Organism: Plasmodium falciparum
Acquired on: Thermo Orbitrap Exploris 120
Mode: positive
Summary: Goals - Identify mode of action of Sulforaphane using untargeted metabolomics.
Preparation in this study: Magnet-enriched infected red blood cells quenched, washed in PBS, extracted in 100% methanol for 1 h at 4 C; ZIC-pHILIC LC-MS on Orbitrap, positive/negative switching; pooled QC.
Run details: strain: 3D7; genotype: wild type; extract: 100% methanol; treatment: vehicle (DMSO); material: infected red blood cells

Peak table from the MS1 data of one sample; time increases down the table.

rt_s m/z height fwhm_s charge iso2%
489 453.325 4.3e5 7 - -
489 221.092 3.6e5 13 - -
489 821.847 3.6e5 15 - -
489 195.080 2.5e5 8 - -
490 964.393 4.3e5 25 2 -
491 239.159 6.5e5 23 - -
491 1032.768 5.8e5 21 3 -
491 239.172 5.3e5 12 - -
491 239.041 3.8e5 12 - -
492 239.091 2.6e6 4 - -
492 684.483 9.8e5 5 - -
492 836.352 8.5e5 23 - -
492 625.237 3.6e5 24 - -
492 195.123 3.5e5 16 - -
493 471.354 1.8e6 62 - -
493 782.352 7.0e5 8 - -
493 372.206 5.0e5 11 - -
493 213.095 4.0e5 20 - -
493 119.302 3.4e5 15 - -
493 456.728 2.9e5 11 - -
494 477.234 1.5e6 22 - -
494 372.197 1.5e6 13 - -
494 780.851 1.4e6 15 2 -
494 760.537 1.0e6 13 - -
494 272.106 8.9e5 15 - -
494 221.096 6.3e5 15 - -
494 152.038 6.1e5 26 - -
494 130.050 5.1e5 24 - -
494 977.829 5.1e5 7 - -
494 698.255 3.8e5 11 - -
495 239.060 9.4e5 19 - -
495 237.090 9.4e5 18 - -
495 955.903 8.3e5 16 2 -
496 747.574 2.7e5 7 - -
497 846.398 2.7e6 12 1 -
497 203.086 2.0e6 22 - -
497 203.081 1.4e6 21 - -
497 760.423 1.4e6 17 - -
497 584.439 1.1e6 13 1 -
497 1033.770 8.9e5 18 - -
497 105.934 7.6e5 24 - -
497 855.351 6.8e5 14 - -
497 79.701 3.7e5 24 - -
497 811.607 3.7e5 8 - -
498 760.201 1.2e6 6 - -
498 480.213 1.0e6 22 - -
498 419.214 7.1e5 15 - -
498 758.222 4.6e5 176 - -
498 243.101 4.2e5 8 - -
498 119.302 3.7e5 6 - -
499 477.240 1.1e6 16 - -
499 481.196 9.6e5 28 - -
499 1034.102 8.5e5 15 - -
499 781.852 7.9e5 15 - -
499 899.900 4.9e5 15 2 -
500 239.087 2.6e6 20 - -
500 239.126 1.6e6 14 - -
500 477.248 9.3e5 6 - -
500 422.178 4.9e5 18 - -
500 477.151 4.5e5 10 - -
500 515.225 4.2e5 5 - -
500 855.601 3.8e5 5 - -
501 465.274 2.2e6 26 1 -
501 835.853 1.6e6 24 - -
501 715.806 7.7e5 14 - -
501 292.133 7.0e5 12 - -
501 131.118 5.7e5 15 - -
501 81.977 5.0e5 21 - -
501 957.402 4.7e5 17 - -
501 99.092 3.7e5 26 - -
502 481.206 1.1e6 20 - -
502 1033.435 1.0e6 8 - -
502 166.089 8.6e5 11 - -
502 79.590 7.8e5 24 - -
502 515.161 6.2e5 27 - -
502 99.091 4.1e5 28 - -
502 342.054 3.5e5 13 - -
502 517.193 3.4e5 5 - -
502 737.343 3.1e5 10 - -
503 239.127 1.8e6 7 - -
503 240.118 9.0e5 9 - -
503 239.155 7.4e5 28 - -
503 88.076 6.9e5 16 - -
503 537.788 6.7e5 18 - -
503 186.112 6.2e5 16 - -
503 926.391 5.9e5 16 - -
503 820.847 5.7e5 34 - -
503 855.225 5.2e5 10 - -
503 940.896 5.0e5 5 - -
503 239.040 4.0e5 8 - -
504 239.082 1.9e6 5 - -
504 760.646 1.1e6 21 - -
504 719.296 5.0e5 7 - -
504 760.361 4.9e5 14 2 -
504 734.278 3.8e5 12 - -
504 99.092 2.7e5 9 - -
504 145.097 2.4e5 8 - -
505 239.123 2.0e6 17 - -
505 239.149 9.2e5 16 - -
505 242.099 8.2e5 20 - -
